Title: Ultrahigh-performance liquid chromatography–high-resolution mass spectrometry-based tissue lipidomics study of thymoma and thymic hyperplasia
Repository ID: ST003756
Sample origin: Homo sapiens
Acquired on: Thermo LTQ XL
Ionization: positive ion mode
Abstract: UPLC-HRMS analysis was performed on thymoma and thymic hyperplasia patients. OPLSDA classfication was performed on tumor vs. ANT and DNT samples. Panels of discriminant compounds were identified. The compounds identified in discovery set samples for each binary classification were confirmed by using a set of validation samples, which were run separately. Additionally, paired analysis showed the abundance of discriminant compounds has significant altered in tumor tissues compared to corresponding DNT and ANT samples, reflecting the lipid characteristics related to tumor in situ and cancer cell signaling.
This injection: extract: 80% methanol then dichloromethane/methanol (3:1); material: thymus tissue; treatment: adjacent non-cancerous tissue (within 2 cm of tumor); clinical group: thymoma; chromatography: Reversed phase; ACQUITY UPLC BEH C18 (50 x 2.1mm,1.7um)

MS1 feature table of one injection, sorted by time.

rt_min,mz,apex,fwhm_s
13.83,972.733,5.2e4,11
13.83,813.603,1.7e4,12
13.83,338.331,1.0e4,19
13.83,814.782,9.3e3,11
13.83,826.163,8.3e3,11
13.83,951.634,8.1e3,17
13.83,813.481,7.2e3,9
13.85,732.592,1.1e4,11
13.85,813.528,7.1e3,28
13.86,813.740,2.3e4,6
13.86,384.333,2.0e4,8
13.86,199.982,1.2e4,4
13.88,594.581,4.8e4,9
13.88,787.721,3.1e4,14
13.88,789.636,1.3e4,6
13.88,384.365,1.2e4,9
13.88,812.653,8.7e3,5
13.90,787.709,6.9e4,12
13.90,787.633,4.9e4,6
13.90,198.105,2.0e4,14
13.90,787.767,1.6e4,18
13.90,841.718,7.1e3,6
13.91,787.753,3.0e4,5
13.91,787.597,2.9e4,14
13.91,787.585,1.8e4,5
13.91,787.562,1.8e4,7
13.91,787.780,1.7e4,14
13.91,413.311,1.6e4,9
13.91,199.978,1.2e4,13
13.91,787.468,8.3e3,13
13.91,892.678,7.6e3,12
13.93,806.641,1.0e4,8
13.93,429.488,8.3e3,18
13.93,197.171,8.0e3,16
13.93,385.359,7.9e3,17
13.93,1051.931,7.4e3,12
13.94,946.717,4.5e4,9
13.94,857.630,3.0e4,13
13.94,841.705,2.3e4,13
13.94,196.920,1.6e4,16
13.94,871.619,1.1e4,15
13.94,787.448,9.1e3,9
13.94,826.624,7.4e3,7
13.96,647.458,3.0e4,11
13.96,668.594,2.5e4,10
13.96,628.600,1.4e4,17
13.96,199.975,1.4e4,7
13.96,788.593,9.7e3,11
13.96,925.619,7.6e3,18
13.97,787.623,3.4e4,12
13.97,788.713,3.4e4,11
13.97,787.743,2.5e4,12
13.97,691.670,1.7e4,11
13.97,787.576,1.6e4,14
13.99,788.702,4.3e4,15
13.99,787.761,1.7e4,5
13.99,1029.951,1.0e4,15
14.00,787.640,7.7e4,9
14.00,813.729,3.2e4,7
14.00,384.336,2.9e4,28
14.00,825.622,1.4e4,13
14.00,791.679,1.3e4,16
14.00,786.671,7.5e3,10
14.02,816.646,7.7e4,19
14.02,643.582,1.7e4,9
14.02,658.553,1.0e4,8
14.02,429.482,8.0e3,6
14.04,787.746,1.5e4,8
14.04,814.609,7.5e3,7
14.04,629.604,7.4e3,18
14.05,602.590,1.8e4,10
14.05,338.330,1.3e4,13
14.05,692.672,8.9e3,15
14.05,604.602,8.3e3,14
14.05,384.386,7.5e3,22
14.07,768.691,2.4e4,53
14.07,665.655,2.4e4,9
14.07,1003.936,2.2e4,9
14.07,602.585,1.7e4,10
14.07,664.586,1.3e4,14
14.07,654.566,1.0e4,27
14.07,866.661,9.1e3,9
14.07,429.416,7.2e3,21
14.08,642.579,3.5e4,9
14.08,1025.920,1.6e4,9
14.08,199.981,1.0e4,11
14.08,385.342,9.6e3,13
14.08,384.373,9.5e3,13
14.10,603.589,1.1e4,16
14.10,665.591,9.3e3,10
14.10,429.469,8.9e3,7
14.10,972.751,7.7e3,8
14.11,198.106,2.0e4,13
14.11,429.472,8.7e3,18
14.11,874.711,7.5e3,45
14.13,767.687,5.2e4,58
14.13,384.359,2.8e4,47
14.13,814.726,2.6e4,15
14.13,814.659,2.5e4,30
14.13,814.648,2.1e4,14
14.13,423.306,2.0e4,56
14.13,813.765,1.9e4,9
14.13,813.745,1.8e4,32
14.13,415.389,1.0e4,12
14.13,384.326,9.9e3,10
14.13,851.637,9.6e3,19
14.13,384.367,9.6e3,36
14.13,782.652,9.5e3,10
14.13,273.494,9.3e3,29
14.13,813.550,8.1e3,10
14.13,789.545,8.0e3,9
14.13,413.381,7.4e3,37
14.13,429.367,7.4e3,45
14.14,883.646,2.1e4,23
14.14,813.617,1.6e4,19
14.14,974.742,7.4e3,13
14.16,896.711,1.3e4,8
14.16,787.622,1.1e4,14
14.16,868.676,1.1e4,11
14.16,813.576,1.1e4,17
14.18,782.606,2.3e4,14
14.18,813.606,1.0e4,8
14.18,380.316,7.6e3,32
14.19,676.679,1.1e4,20
14.19,901.730,1.1e4,26
14.19,837.670,7.8e3,20
14.19,813.781,7.8e3,15
14.21,813.646,2.6e4,4
14.21,572.441,1.5e4,56
14.21,788.711,1.4e4,14
14.21,891.882,1.2e4,8
14.21,869.680,7.3e3,13
14.22,384.356,3.8e4,51
14.22,429.417,8.7e3,20
14.24,810.680,3.7e4,9
14.24,783.609,1.5e4,13
14.24,787.752,8.8e3,12
14.24,808.631,7.1e3,9
14.25,680.582,6.9e4,7
14.25,787.641,3.4e4,19
14.25,842.661,2.1e4,9
14.25,800.616,1.7e4,7
14.25,708.613,1.2e4,7
14.25,787.737,1.2e4,11
14.25,902.698,9.6e3,9
14.25,814.616,7.3e3,13
14.27,813.662,2.5e4,8
14.27,338.328,1.2e4,10
14.29,774.601,4.5e4,9
14.29,792.565,1.4e4,69
14.29,744.590,1.1e4,11
14.29,806.647,9.1e3,9
14.29,845.607,9.0e3,27
14.29,936.750,7.2e3,12
14.30,593.597,5.2e4,7
14.30,706.598,2.2e4,8
14.30,824.615,1.4e4,8
14.30,488.394,9.0e3,23
14.30,638.655,9.0e3,7
14.30,385.339,8.9e3,16
14.30,924.726,7.2e3,23
14.32,784.667,5.9e4,8
14.32,592.602,2.8e4,6
14.32,675.675,2.3e4,24
14.32,199.979,1.4e4,36
14.32,815.661,9.8e3,8
14.32,732.612,9.0e3,17
14.33,787.623,1.4e4,4
14.33,429.461,8.8e3,23
14.35,872.635,2.6e4,9
14.35,815.725,9.9e3,13
14.36,926.743,7.0e4,23
14.38,931.698,1.2e4,22
14.38,944.753,9.0e3,42
14.39,844.605,1.6e4,47
14.39,873.638,1.1e4,13
14.39,903.760,7.6e3,8
14.39,826.629,7.2e3,13
14.41,790.688,7.5e4,8
14.41,828.702,4.8e4,19
14.41,900.727,2.0e4,37
14.41,835.237,1.8e4,8
14.41,198.108,1.7e4,7
14.41,788.545,1.7e4,78
14.41,876.683,1.4e4,15
14.41,238.095,7.5e3,37
14.41,138.091,7.4e3,10
14.43,384.335,3.2e4,26
14.43,814.652,8.0e3,8
14.43,868.602,7.9e3,10
14.46,801.629,1.2e4,6
14.46,819.591,1.2e4,33
14.46,565.565,8.8e3,74
14.46,152.071,8.8e3,12
14.46,812.541,8.0e3,35
14.46,753.642,7.8e3,60
14.46,383.335,7.1e3,63
14.47,878.742,1.8e4,22
14.47,801.713,1.8e4,9
14.47,800.652,1.3e4,7
